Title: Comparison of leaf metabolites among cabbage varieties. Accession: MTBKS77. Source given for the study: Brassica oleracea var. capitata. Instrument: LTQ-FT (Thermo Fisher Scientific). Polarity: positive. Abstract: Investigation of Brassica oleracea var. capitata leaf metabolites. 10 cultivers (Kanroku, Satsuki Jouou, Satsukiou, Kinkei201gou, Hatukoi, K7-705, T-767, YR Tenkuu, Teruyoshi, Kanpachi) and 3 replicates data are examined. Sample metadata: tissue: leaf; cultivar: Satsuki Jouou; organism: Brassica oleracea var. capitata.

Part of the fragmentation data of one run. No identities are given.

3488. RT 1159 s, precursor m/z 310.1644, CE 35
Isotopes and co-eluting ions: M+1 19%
251.1283,1.00

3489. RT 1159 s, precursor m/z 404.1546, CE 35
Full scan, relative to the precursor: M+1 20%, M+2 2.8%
317.9394,1.00 373.1988,0.57 388.9986,0.47 225.2005,0.31 386.0170,0.31 396.4781,0.29
376.3563,0.20 241.9528,0.19 377.3312,0.10 231.2317,0.10 332.9094,0.08 349.0793,0.04

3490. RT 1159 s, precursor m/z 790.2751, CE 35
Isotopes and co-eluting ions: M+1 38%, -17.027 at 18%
772.9499,1.00 771.5535,0.84 685.3246,0.42 419.2515,0.37 627.7548,0.36 339.0156,0.34
656.6447,0.31 674.8227,0.26 715.8651,0.21 649.1340,0.19 643.6105,0.16 505.2131,0.14
681.1489,0.12 660.1380,0.06 261.1998,0.05

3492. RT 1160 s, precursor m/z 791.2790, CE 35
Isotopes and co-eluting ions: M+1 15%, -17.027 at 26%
741.2958,1.00 774.6533,0.82 658.7092,0.40 507.2359,0.33 628.3350,0.30 761.2474,0.26
555.4955,0.24 563.4777,0.23 690.3611,0.18 556.1860,0.15 534.3656,0.14 354.0173,0.13
408.0684,0.11 692.6083,0.06 309.1254,0.04

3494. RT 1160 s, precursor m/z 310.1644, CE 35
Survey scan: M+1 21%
251.1190,1.00

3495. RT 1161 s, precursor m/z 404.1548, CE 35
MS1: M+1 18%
386.1114,1.00 225.0932,0.96 372.0403,0.67 350.6885,0.60 346.7907,0.43 373.9904,0.37
343.3609,0.35 250.2322,0.25 195.1461,0.22 328.0291,0.19 277.2460,0.11 315.1362,0.10
373.2766,0.08

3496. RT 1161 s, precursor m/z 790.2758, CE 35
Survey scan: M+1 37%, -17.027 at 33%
667.2707,1.00 628.3641,0.77 737.8229,0.77 730.9509,0.69 715.1059,0.48 639.5846,0.42
682.2746,0.28 609.3918,0.28 543.2233,0.27 645.4886,0.27 729.2208,0.21 464.9921,0.21
746.2274,0.19 738.5609,0.19 379.3091,0.13 773.3110,0.13 724.8010,0.13 684.4970,0.13
547.2781,0.11 523.2858,0.11 323.0248,0.10

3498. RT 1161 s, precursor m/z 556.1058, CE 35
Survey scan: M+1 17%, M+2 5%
410.0448,1.00 162.1165,0.04

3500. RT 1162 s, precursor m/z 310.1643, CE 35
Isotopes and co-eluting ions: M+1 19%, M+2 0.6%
251.1155,1.00

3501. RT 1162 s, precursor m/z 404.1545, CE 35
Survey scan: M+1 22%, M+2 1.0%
207.1867,1.00 332.3951,0.69 308.0208,0.69 372.1919,0.61 368.9311,0.45 386.1346,0.44
195.2201,0.42 387.0151,0.40 180.0659,0.24 242.1444,0.23 390.0457,0.22 225.1504,0.22
154.0041,0.09

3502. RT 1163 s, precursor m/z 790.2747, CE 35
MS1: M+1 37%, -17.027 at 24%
773.3967,1.00 732.4117,0.82 731.0115,0.81 716.0698,0.79 720.0654,0.65 483.0349,0.58
753.6929,0.51 729.4249,0.48 580.3803,0.44 329.0423,0.32 584.4487,0.26 261.1052,0.21
627.9380,0.19 696.3578,0.14 685.2805,0.11 529.2556,0.11 489.1058,0.11 610.0423,0.07

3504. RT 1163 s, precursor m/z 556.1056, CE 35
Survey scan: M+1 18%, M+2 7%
410.0292,1.00 162.1366,0.05
